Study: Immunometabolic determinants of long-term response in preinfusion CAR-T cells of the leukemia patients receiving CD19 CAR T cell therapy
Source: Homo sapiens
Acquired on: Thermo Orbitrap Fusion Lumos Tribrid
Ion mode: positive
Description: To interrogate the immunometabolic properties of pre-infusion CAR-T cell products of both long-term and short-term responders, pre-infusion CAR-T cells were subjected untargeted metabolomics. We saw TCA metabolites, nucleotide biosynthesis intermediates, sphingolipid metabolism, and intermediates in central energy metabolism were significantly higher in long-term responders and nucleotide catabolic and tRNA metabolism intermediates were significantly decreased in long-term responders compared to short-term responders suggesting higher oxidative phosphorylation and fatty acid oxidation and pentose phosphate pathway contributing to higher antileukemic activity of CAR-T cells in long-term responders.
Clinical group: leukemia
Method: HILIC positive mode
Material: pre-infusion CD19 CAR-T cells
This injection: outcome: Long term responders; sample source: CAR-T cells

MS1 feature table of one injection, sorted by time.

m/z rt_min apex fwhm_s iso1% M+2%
322.0025 9.76 2.9e5 2 17 -
104.0706 9.76 2.8e5 2 - -
252.0198 9.76 2.8e5 2 - -
382.9741 9.76 2.8e5 2 27 33
303.9920 9.76 2.7e5 2 - -
101.1073 9.76 2.5e5 2 - -
197.0008 9.76 2.4e5 2 - -
175.9853 9.76 2.3e5 2 - -
267.0477 9.76 2.3e5 2 - -
101.0709 9.76 2.2e5 2 - -
381.1004 9.76 2.2e5 2 - -
247.0042 9.76 2.2e5 2 - -
138.0274 9.76 2.2e5 2 - -
156.0768 9.76 2.1e5 2 - -
307.0127 9.76 2.1e5 3 34 22
301.9827 9.76 2.0e5 3 - -
205.0041 9.76 2.0e5 2 - -
379.9159 9.76 1.9e5 2 - -
420.9300 9.76 1.9e5 2 - -
316.9074 9.76 1.9e5 2 - -
154.9774 9.76 1.8e5 2 - -
200.0046 9.76 1.7e5 2 - -
179.9908 9.76 1.6e5 2 - -
122.0812 9.76 1.6e5 2 - -
85.0760 9.76 1.6e5 2 - -
228.0198 9.76 1.6e5 2 - -
202.9943 9.76 1.5e5 2 - -
341.9475 9.76 1.5e5 3 - -
210.9930 9.76 1.5e5 2 - -
137.0709 9.76 1.4e5 2 - -
359.9584 9.76 1.4e5 3 - -
196.0040 9.76 1.3e5 2 - -
220.9673 9.76 1.3e5 3 - -
279.0500 9.76 1.2e5 3 - -
611.1841 9.76 1.2e5 2 - -
477.8800 9.76 1.2e5 3 - -
185.0590 9.76 1.1e5 2 - -
93.0214 9.76 1.1e5 2 - -
344.9683 9.76 1.0e5 3 - -
221.0173 9.76 1.0e5 2 - -
304.9933 9.76 1.0e5 3 - -
131.0815 9.76 1.0e5 2 - -
173.0921 9.76 1.0e5 3 - -
229.0038 9.76 1.0e5 3 - -
199.9990 9.76 1.0e5 2 - -
324.0152 9.76 9.8e4 5 - -
263.0280 9.76 9.4e4 3 - -
101.1073 9.80 3.2e5 4 - -
89.0709 9.80 1.2e5 2 - -
123.0553 9.86 8.3e5 3 - -
104.9923 9.86 1.5e5 3 - -
200.9967 9.87 1.0e6 3 - -
87.0917 9.87 7.2e5 4 - -
152.0474 9.87 6.2e5 3 - -
83.0603 9.87 5.6e5 4 - -
157.9746 9.87 5.3e5 3 - -
96.0443 9.87 5.2e5 4 7 -
90.0913 9.87 5.1e5 3 - -
129.1022 9.87 4.6e5 4 - -
155.9742 9.87 4.6e5 3 - -
97.0760 9.87 4.3e5 3 - -
195.1227 9.87 4.2e5 3 - -
126.1364 9.87 3.8e5 3 - -
357.9341 9.87 3.8e5 4 - -
252.0198 9.87 3.8e5 2 - -
104.0706 9.87 3.7e5 3 - -
125.0709 9.87 3.2e5 4 - -
197.0008 9.87 3.1e5 3 - -
142.0264 9.87 3.0e5 3 - -
281.9390 9.87 2.9e5 3 14 -
329.0053 9.87 2.8e5 3 - -
243.9833 9.87 2.7e5 4 18 -
327.0082 9.87 2.6e5 3 - -
187.1078 9.87 2.6e5 3 - -
125.0251 9.87 2.6e5 6 - -
414.8845 9.87 2.5e5 3 - -
125.1073 9.87 2.4e5 3 - -
240.0120 9.87 2.4e5 4 - -
228.0197 9.87 2.4e5 3 - -
277.9677 9.87 2.3e5 5 - -
381.1004 9.87 2.2e5 2 - -
200.0231 9.87 2.2e5 3 - -
203.2198 9.87 2.2e5 3 - -
165.0009 9.87 2.2e5 3 - -
101.0709 9.87 2.2e5 3 - -
267.0478 9.87 2.2e5 6 - -
110.0600 9.87 2.1e5 4 - -
154.9774 9.87 2.1e5 3 - -
217.1048 9.87 2.0e5 3 - -
138.0913 9.87 2.0e5 3 - -
175.9853 9.87 2.0e5 3 - -
300.9842 9.87 1.9e5 3 - -
379.9160 9.87 1.9e5 3 - -
156.0768 9.87 1.9e5 3 - -
218.9843 9.87 1.8e5 3 - -
268.1042 9.87 1.8e5 4 - -
154.0443 9.87 1.8e5 3 - -
122.0812 9.87 1.8e5 3 - -
316.9077 9.87 1.7e5 3 - -
123.0804 9.87 1.7e5 3 - -
